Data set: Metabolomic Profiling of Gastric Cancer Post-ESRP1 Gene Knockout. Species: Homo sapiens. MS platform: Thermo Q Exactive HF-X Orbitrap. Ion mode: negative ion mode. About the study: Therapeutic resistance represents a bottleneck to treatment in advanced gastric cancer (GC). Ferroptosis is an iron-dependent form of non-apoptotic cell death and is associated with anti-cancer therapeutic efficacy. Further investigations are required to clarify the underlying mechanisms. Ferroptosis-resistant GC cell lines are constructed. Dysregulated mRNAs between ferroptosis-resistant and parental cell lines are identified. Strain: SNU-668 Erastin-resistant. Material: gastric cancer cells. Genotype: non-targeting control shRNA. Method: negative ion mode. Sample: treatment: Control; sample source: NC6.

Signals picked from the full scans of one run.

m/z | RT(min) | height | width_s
332.7576 | 7.50 | 8.5e5 | 5
299.7720 | 7.50 | 8.0e5 | 5
155.8744 | 7.50 | 6.6e5 | 6
354.7694 | 7.50 | 4.6e5 | 8
432.7149 | 7.50 | 4.4e5 | 4
281.9256 | 7.50 | 4.3e5 | 10
214.8500 | 7.50 | 3.8e5 | 10
132.8569 | 7.50 | 3.7e5 | 10
223.8152 | 7.51 | 2.4e6 | 8
208.9049 | 7.51 | 2.3e6 | 16
321.7323 | 7.51 | 1.9e6 | 8
94.9300 | 7.51 | 1.9e6 | 10
324.7256 | 7.51 | 1.7e6 | 8
249.8336 | 7.51 | 1.4e6 | 11
304.8251 | 7.51 | 1.4e6 | 7
345.7532 | 7.51 | 9.8e5 | 7
380.6871 | 7.51 | 7.6e5 | 7
204.7910 | 7.51 | 6.1e5 | 7
124.8936 | 7.51 | 5.3e5 | 5
204.8483 | 7.51 | 4.6e5 | 6
382.6844 | 7.51 | 3.7e5 | 6
282.7702 | 7.51 | 1.5e6 | 11
156.8947 | 7.51 | 1.4e6 | 14
290.8021 | 7.51 | 1.3e6 | 7
265.8540 | 7.51 | 1.1e6 | 9
378.6901 | 7.51 | 1.0e6 | 8
305.7634 | 7.51 | 9.3e5 | 5
96.9210 | 7.51 | 9.0e5 | 12
162.8784 | 7.51 | 8.9e5 | 8
160.8052 | 7.51 | 8.9e5 | 10
308.7733 | 7.51 | 8.8e5 | 8
364.7981 | 7.51 | 7.7e5 | 8
329.7845 | 7.51 | 7.4e5 | 8
296.7933 | 7.51 | 6.6e5 | 7
406.7168 | 7.51 | 6.5e5 | 5
208.7859 | 7.51 | 5.5e5 | 9
162.8302 | 7.51 | 4.6e5 | 6
312.7677 | 7.51 | 4.5e5 | 3
306.7760 | 7.51 | 4.3e5 | 5
226.8022 | 7.51 | 3.9e5 | 5
262.8440 | 7.51 | 3.9e5 | 11
396.6883 | 7.51 | 3.8e5 | 5
206.9078 | 7.52 | 3.3e6 | 13
108.9009 | 7.52 | 3.0e6 | 21
154.8976 | 7.52 | 2.3e6 | 12
260.8632 | 7.52 | 2.0e6 | 9
110.8978 | 7.52 | 1.9e6 | 24
316.7372 | 7.52 | 1.6e6 | 8
162.7995 | 7.52 | 1.1e6 | 9
286.7647 | 7.52 | 9.3e5 | 10
288.8786 | 7.52 | 8.6e5 | 10
300.7415 | 7.52 | 8.4e5 | 7
298.7445 | 7.52 | 7.3e5 | 7
388.7191 | 7.52 | 7.3e5 | 8
280.7733 | 7.52 | 6.9e5 | 9
362.8013 | 7.52 | 6.7e5 | 7
210.9022 | 7.52 | 5.7e5 | 15
414.6543 | 7.52 | 5.4e5 | 3
193.9590 | 7.52 | 4.8e5 | 8
164.7958 | 7.52 | 3.3e5 | 8
160.9153 | 7.52 | 3.2e5 | 2
322.7285 | 7.53 | 3.7e6 | 8
186.9239 | 7.53 | 2.7e6 | 11
284.7675 | 7.53 | 1.5e6 | 12
160.8030 | 7.53 | 1.2e6 | 9
260.8470 | 7.53 | 1.0e6 | 10
252.8152 | 7.53 | 8.8e5 | 8
306.7600 | 7.53 | 8.7e5 | 8
347.7505 | 7.53 | 8.5e5 | 8
157.8704 | 7.53 | 6.0e5 | 8
424.6828 | 7.53 | 5.9e5 | 5
148.8629 | 7.53 | 4.3e5 | 8
90.9863 | 7.54 | 9.1e5 | 27
376.6929 | 7.54 | 6.3e5 | 8
160.8334 | 7.54 | 4.8e5 | 4
296.7475 | 7.54 | 3.8e5 | 3
244.9378 | 7.54 | 3.6e5 | 3
184.8799 | 7.54 | 3.3e5 | 7
251.8307 | 7.55 | 2.2e6 | 10
134.8640 | 7.55 | 1.6e6 | 12
144.8688 | 7.55 | 1.5e6 | 12
250.8181 | 7.55 | 1.2e6 | 12
160.8804 | 7.55 | 9.6e5 | 6
155.9473 | 7.55 | 6.1e5 | 10
91.0194 | 7.55 | 6.0e5 | 5
349.7477 | 7.55 | 5.5e5 | 6
150.8859 | 7.55 | 3.9e5 | 16
354.6804 | 7.55 | 3.5e5 | 6
290.8760 | 7.55 | 3.4e5 | 3
286.8813 | 7.55 | 1.0e6 | 10
178.8826 | 7.55 | 7.9e5 | 6
242.7863 | 7.55 | 5.8e5 | 7
254.8389 | 7.55 | 4.6e5 | 8
176.8855 | 7.56 | 9.3e5 | 8
211.9523 | 7.56 | 6.1e5 | 11
168.8537 | 7.56 | 5.5e5 | 5
148.9829 | 7.56 | 3.9e5 | 5
112.8949 | 7.56 | 3.5e5 | 5
185.9272 | 7.57 | 2.3e6 | 11
151.8732 | 7.57 | 9.8e5 | 12
